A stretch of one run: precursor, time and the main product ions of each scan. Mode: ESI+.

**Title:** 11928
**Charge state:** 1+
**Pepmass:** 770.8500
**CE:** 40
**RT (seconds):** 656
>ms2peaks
184.073 : 100
86.097 : 20
125.000 : 19
300.969 : 6
60.082 : 4
158.965 : 3
90.977 : 3
185.077 : 3
95.086 : 2
433.234 : 2
226.953 : 2
430.914 : 2
67.055 : 2
710.948 : 2
104.107 : 2
98.984 : 2
434.235 : 2
71.074 : 2
458.236 : 2
362.927 : 1
81.070 : 1
378.207 : 1
457.237 : 1
87.100 : 1
710.824 : 1
195.003 : 1

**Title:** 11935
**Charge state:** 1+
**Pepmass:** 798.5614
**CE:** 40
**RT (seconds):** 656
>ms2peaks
86.097 : 100
184.074 : 97
615.496 : 92
146.982 : 85
739.488 : 75
798.555 : 70
81.070 : 20
125.000 : 19
71.074 : 18
95.086 : 18
69.071 : 17
300.964 : 16
67.055 : 15
93.071 : 11
339.289 : 11
616.494 : 11
83.086 : 10
97.101 : 9
57.071 : 8
121.101 : 8
135.117 : 7
740.491 : 6
337.275 : 6
109.101 : 5
79.055 : 5
107.086 : 4
97.065 : 4
710.874 : 3
149.133 : 3
71.086 : 3
387.815 : 3
111.117 : 3
56.050 : 2
128.082 : 2
256.183 : 2
175.156 : 2

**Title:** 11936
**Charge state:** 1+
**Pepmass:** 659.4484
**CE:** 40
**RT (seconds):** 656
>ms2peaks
659.443 : 100
213.834 : 11
347.183 : 6
300.966 : 3
403.205 : 2
57.071 : 1
613.568 : 1
336.205 : 1
413.879 : 1

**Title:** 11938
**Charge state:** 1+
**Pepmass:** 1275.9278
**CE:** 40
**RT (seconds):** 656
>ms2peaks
685.435 : 100
613.479 : 39
217.067 : 16
217.094 : 13
686.434 : 9
300.972 : 9
180.124 : 4
421.873 : 4
340.370 : 4
205.795 : 3

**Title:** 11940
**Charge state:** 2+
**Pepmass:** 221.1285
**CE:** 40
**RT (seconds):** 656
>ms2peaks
221.128 : 100
90.977 : 85
58.066 : 22
138.091 : 7
300.965 : 5
96.081 : 5
162.128 : 2
148.076 : 1
62.639 : 1
160.076 : 1
178.123 : 1
74.061 : 1
203.154 : 1

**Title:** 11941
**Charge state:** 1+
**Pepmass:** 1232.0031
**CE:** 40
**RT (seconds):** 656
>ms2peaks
300.987 : 100
639.493 : 81
615.499 : 47
300.932 : 44
685.438 : 34
713.320 : 29
713.118 : 26
255.257 : 26
335.748 : 23

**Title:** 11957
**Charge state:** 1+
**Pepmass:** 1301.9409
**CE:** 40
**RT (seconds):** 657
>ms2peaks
685.436 : 100
639.496 : 43
213.847 : 13
686.438 : 9
300.958 : 5
213.821 : 4
640.497 : 3
639.617 : 2
685.538 : 1
685.581 : 1
184.074 : 1
182.996 : 1

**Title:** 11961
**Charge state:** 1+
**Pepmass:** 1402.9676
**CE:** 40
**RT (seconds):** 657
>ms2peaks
599.503 : 100
216.137 : 26
300.959 : 7
600.506 : 7
306.281 : 7
740.524 : 6
337.271 : 4
109.101 : 4
1319.358 : 3
123.117 : 3
529.958 : 3
980.467 : 3
957.175 : 3
132.873 : 3
937.548 : 3
98.946 : 3
109.073 : 2

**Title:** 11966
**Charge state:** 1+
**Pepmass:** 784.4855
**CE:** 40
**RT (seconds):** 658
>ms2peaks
184.073 : 100
784.480 : 32
86.097 : 21
124.938 : 19
125.000 : 17
167.980 : 12
461.204 : 6
142.948 : 4
439.221 : 4
60.082 : 4
185.077 : 4
325.211 : 3
185.990 : 3
176.992 : 3
214.073 : 3
504.245 : 2
98.985 : 2
214.050 : 2
71.074 : 2
104.108 : 2
226.022 : 2
186.078 : 2

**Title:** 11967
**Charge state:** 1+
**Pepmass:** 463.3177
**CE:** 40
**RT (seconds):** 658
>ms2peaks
463.317 : 100
213.425 : 5
51.478 : 3
51.481 : 2
300.949 : 1

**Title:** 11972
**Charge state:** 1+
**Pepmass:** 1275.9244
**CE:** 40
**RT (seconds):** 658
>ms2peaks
685.435 : 100
613.481 : 37
300.968 : 24
686.442 : 8
709.839 : 6
709.976 : 4
614.480 : 4
384.679 : 4
1055.237 : 3
339.011 : 3
685.544 : 2

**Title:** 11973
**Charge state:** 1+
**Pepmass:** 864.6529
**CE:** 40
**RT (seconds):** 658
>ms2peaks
864.654 : 100
300.949 : 5
500.320 : 5
184.074 : 4
96.068 : 3
710.050 : 2
96.075 : 2
86.097 : 2
300.990 : 1
828.756 : 1
267.809 : 1
687.500 : 1
509.467 : 1

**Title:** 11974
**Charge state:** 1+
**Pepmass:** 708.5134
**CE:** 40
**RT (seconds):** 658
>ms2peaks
327.079 : 100
663.452 : 90
495.264 : 74
439.202 : 72
607.386 : 67
383.140 : 43
640.494 : 42
57.070 : 39
300.979 : 38
300.924 : 26
642.174 : 20
218.257 : 19
551.331 : 19
114.109 : 17
199.214 : 17
58.050 : 15

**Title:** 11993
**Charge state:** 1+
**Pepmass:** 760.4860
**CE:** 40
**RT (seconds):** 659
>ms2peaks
184.073 : 100
86.097 : 19
437.204 : 17
125.000 : 16
124.938 : 6
185.077 : 3
60.082 : 3
98.985 : 2
71.074 : 2
104.108 : 1
142.948 : 1
186.078 : 1

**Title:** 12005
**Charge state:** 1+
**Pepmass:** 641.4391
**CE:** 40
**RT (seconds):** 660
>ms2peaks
283.263 : 100
284.267 : 67
300.950 : 49
57.071 : 16
329.172 : 16

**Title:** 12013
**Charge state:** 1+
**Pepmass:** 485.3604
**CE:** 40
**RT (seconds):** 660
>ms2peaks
485.360 : 100
215.906 : 7
53.927 : 2
215.881 : 2
53.930 : 2
300.981 : 2
90.977 : 1
64.978 : 1
300.948 : 1
181.012 : 1
84.017 : 1

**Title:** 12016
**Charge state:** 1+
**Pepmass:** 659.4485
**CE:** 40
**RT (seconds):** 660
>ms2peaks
659.449 : 100
213.948 : 17
347.182 : 6
300.954 : 4
403.206 : 2
213.924 : 1
291.120 : 1

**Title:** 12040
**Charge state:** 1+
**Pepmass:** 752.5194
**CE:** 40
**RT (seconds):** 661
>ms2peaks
146.982 : 100
752.516 : 66
86.097 : 64
693.445 : 55
569.454 : 51
685.436 : 40
262.253 : 36
81.070 : 22
95.086 : 21
67.055 : 20
57.071 : 13
572.539 : 13
109.101 : 11
79.054 : 9
71.073 : 9
69.070 : 8
694.445 : 8
71.086 : 8
55.055 : 7
300.942 : 7
184.073 : 7
547.470 : 6
93.070 : 6
570.456 : 6
85.101 : 6
91.054 : 4
94.065 : 4
119.085 : 4
107.085 : 4
133.101 : 4
105.070 : 4
56.050 : 3
124.999 : 3
121.101 : 3
83.086 : 3
96.081 : 3

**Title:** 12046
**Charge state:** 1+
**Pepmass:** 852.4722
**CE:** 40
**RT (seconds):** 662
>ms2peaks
784.486 : 100
124.938 : 37
167.980 : 36
184.074 : 30
300.964 : 17
461.203 : 17
325.209 : 16
439.220 : 15
86.097 : 13
146.982 : 11
185.991 : 10
785.491 : 10
504.244 : 9
176.993 : 7
125.000 : 6
142.948 : 6
226.021 : 6
711.047 : 5
375.251 : 4
793.465 : 3
93.070 : 3
398.786 : 3
118.017 : 3
141.165 : 3
332.002 : 3
416.124 : 3
307.974 : 3
69.993 : 2

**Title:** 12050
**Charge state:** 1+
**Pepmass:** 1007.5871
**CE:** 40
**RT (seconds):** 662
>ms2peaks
300.945 : 100
300.988 : 63
939.599 : 57
710.920 : 52
201.089 : 22
711.045 : 21
421.147 : 19
360.399 : 17

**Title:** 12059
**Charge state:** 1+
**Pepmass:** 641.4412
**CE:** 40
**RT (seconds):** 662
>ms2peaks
283.264 : 100
300.972 : 58
284.266 : 48

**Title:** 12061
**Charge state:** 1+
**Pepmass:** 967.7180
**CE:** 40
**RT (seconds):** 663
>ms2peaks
219.174 : 100
685.376 : 92
300.971 : 87
67.055 : 82
81.070 : 80
523.324 : 75
93.070 : 66
95.086 : 63
79.055 : 50
91.055 : 44
109.101 : 43
107.086 : 42
687.473 : 39
353.230 : 37
405.136 : 37
432.281 : 35
506.767 : 31
898.507 : 31
130.905 : 26

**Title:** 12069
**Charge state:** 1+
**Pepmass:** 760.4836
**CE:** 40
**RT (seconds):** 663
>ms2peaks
184.073 : 100
86.097 : 21
125.000 : 18
437.204 : 8
60.082 : 4
185.077 : 4
124.938 : 3
71.074 : 2
98.985 : 2
104.107 : 1
186.078 : 1
300.967 : 1

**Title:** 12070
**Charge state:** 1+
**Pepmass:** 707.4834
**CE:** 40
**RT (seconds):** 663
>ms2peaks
707.488 : 100
213.961 : 60
639.496 : 56
213.934 : 20
300.978 : 16
184.074 : 12
90.977 : 6
96.945 : 5
212.034 : 5
495.263 : 4
86.097 : 4
59.092 : 4

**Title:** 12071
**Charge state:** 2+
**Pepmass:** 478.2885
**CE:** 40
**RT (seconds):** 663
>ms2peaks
478.285 : 100
350.167 : 45
337.274 : 19
319.195 : 17
338.167 : 17
350.669 : 15
98.976 : 12
337.206 : 12
170.997 : 10
158.997 : 9
81.070 : 9
110.976 : 7
95.086 : 7
67.055 : 6
219.053 : 6
300.955 : 5
90.977 : 5
69.071 : 5
313.205 : 4
338.667 : 4
85.029 : 4
189.007 : 4
73.029 : 4
147.030 : 4
97.029 : 4
91.039 : 4
201.007 : 4
219.017 : 4
109.101 : 3
128.986 : 3
228.057 : 3
397.257 : 3
86.097 : 3
131.001 : 3
93.070 : 3
182.034 : 3

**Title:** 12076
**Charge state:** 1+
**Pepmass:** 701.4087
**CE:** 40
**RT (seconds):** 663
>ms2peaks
701.407 : 100
300.979 : 6
319.194 : 3
77.931 : 3
337.203 : 2
77.936 : 2
184.074 : 2
300.938 : 2
333.126 : 1
480.495 : 1
95.085 : 1
354.986 : 1
317.888 : 1

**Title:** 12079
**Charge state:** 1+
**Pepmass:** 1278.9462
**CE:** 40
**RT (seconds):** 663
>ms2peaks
685.435 : 100
686.439 : 80
300.977 : 27
615.492 : 21
616.498 : 21
716.370 : 10
300.934 : 6
617.506 : 4
179.876 : 3
146.175 : 2
98.100 : 2

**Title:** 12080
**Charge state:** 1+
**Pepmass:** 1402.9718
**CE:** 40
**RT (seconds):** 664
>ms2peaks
599.503 : 100
300.985 : 18
300.941 : 14
710.711 : 8
600.503 : 8
710.588 : 7
344.827 : 6
109.101 : 6

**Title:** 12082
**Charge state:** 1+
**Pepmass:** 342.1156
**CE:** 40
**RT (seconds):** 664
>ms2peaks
342.116 : 100
90.977 : 2
57.071 : 2
300.968 : 2
71.086 : 1
85.102 : 1
283.262 : 1

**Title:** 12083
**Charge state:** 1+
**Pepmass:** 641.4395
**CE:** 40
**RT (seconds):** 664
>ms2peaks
300.962 : 100
283.263 : 74
284.267 : 56

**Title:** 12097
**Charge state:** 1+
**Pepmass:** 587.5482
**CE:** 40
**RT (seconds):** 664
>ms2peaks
587.543 : 100
300.942 : 1
300.986 : 1
57.071 : 1
95.086 : 1
67.055 : 1

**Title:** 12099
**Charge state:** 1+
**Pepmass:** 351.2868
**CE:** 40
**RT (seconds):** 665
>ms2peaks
351.286 : 100
300.984 : 5
300.940 : 4
319.196 : 3
337.204 : 2
90.977 : 1
282.905 : 1
273.983 : 1
218.230 : 1
256.861 : 1

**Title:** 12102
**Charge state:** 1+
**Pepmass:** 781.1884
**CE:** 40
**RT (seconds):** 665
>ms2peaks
184.073 : 100
86.097 : 24
125.000 : 19
185.077 : 5
60.082 : 4
71.074 : 2
98.985 : 2
146.982 : 2
104.107 : 2
87.100 : 1
300.983 : 1

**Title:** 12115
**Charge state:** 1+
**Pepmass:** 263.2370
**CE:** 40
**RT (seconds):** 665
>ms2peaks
263.235 : 100
81.070 : 43
95.086 : 41
67.055 : 34
109.101 : 21
64.978 : 18
245.226 : 17
123.117 : 11
93.070 : 10
133.101 : 10
79.055 : 10
69.071 : 9
90.977 : 9
55.055 : 9
119.086 : 9
121.101 : 8
83.086 : 8
91.055 : 8
147.117 : 8
97.065 : 8
194.936 : 7
84.960 : 7
107.086 : 7
161.133 : 7
105.070 : 7
57.071 : 6
216.950 : 5
123.080 : 5
163.147 : 5
135.116 : 5
234.960 : 4
111.080 : 4
149.132 : 4
137.132 : 4
97.101 : 3
137.095 : 3

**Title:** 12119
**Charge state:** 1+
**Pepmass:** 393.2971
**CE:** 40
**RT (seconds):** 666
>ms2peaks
393.297 : 100
300.969 : 2
281.173 : 1

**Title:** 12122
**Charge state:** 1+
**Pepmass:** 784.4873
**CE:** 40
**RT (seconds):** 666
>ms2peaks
184.073 : 100
86.097 : 21
125.000 : 16
124.938 : 4
185.077 : 4
60.082 : 4
167.980 : 3
98.985 : 2
186.078 : 2
71.074 : 2
300.972 : 2
104.107 : 2
461.204 : 1

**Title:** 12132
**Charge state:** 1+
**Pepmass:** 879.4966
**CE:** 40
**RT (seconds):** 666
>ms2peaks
286.990 : 100
879.496 : 35
461.204 : 6
268.980 : 6
124.938 : 6
305.001 : 4
437.206 : 3
142.948 : 2
300.978 : 2
287.994 : 1
265.009 : 1

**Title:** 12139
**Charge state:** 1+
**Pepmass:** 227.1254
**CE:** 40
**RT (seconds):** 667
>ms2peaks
90.977 : 100
158.964 : 20
227.124 : 3

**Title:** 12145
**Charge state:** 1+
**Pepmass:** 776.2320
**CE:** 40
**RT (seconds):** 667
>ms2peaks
184.073 : 100
86.097 : 23
125.000 : 18
60.082 : 4
355.070 : 2
185.077 : 2
71.074 : 2
73.048 : 2
98.984 : 2
104.108 : 2
437.204 : 2
299.062 : 2
91.058 : 2
300.960 : 2
225.043 : 2
371.100 : 1
285.008 : 1
186.077 : 1

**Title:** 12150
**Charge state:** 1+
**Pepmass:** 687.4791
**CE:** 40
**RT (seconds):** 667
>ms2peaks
599.393 : 100
300.980 : 30
672.423 : 27
300.930 : 25
418.270 : 23

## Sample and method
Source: Triticum aestivum
Acquired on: Thermo Q Exactive HF-X Orbitrap
Run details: material: grain; method: positive polarity, C18; extract: 80% methanol; strain: Zhengmai 7698; cultivar: ZM7698; sample source: wheat grains
Project: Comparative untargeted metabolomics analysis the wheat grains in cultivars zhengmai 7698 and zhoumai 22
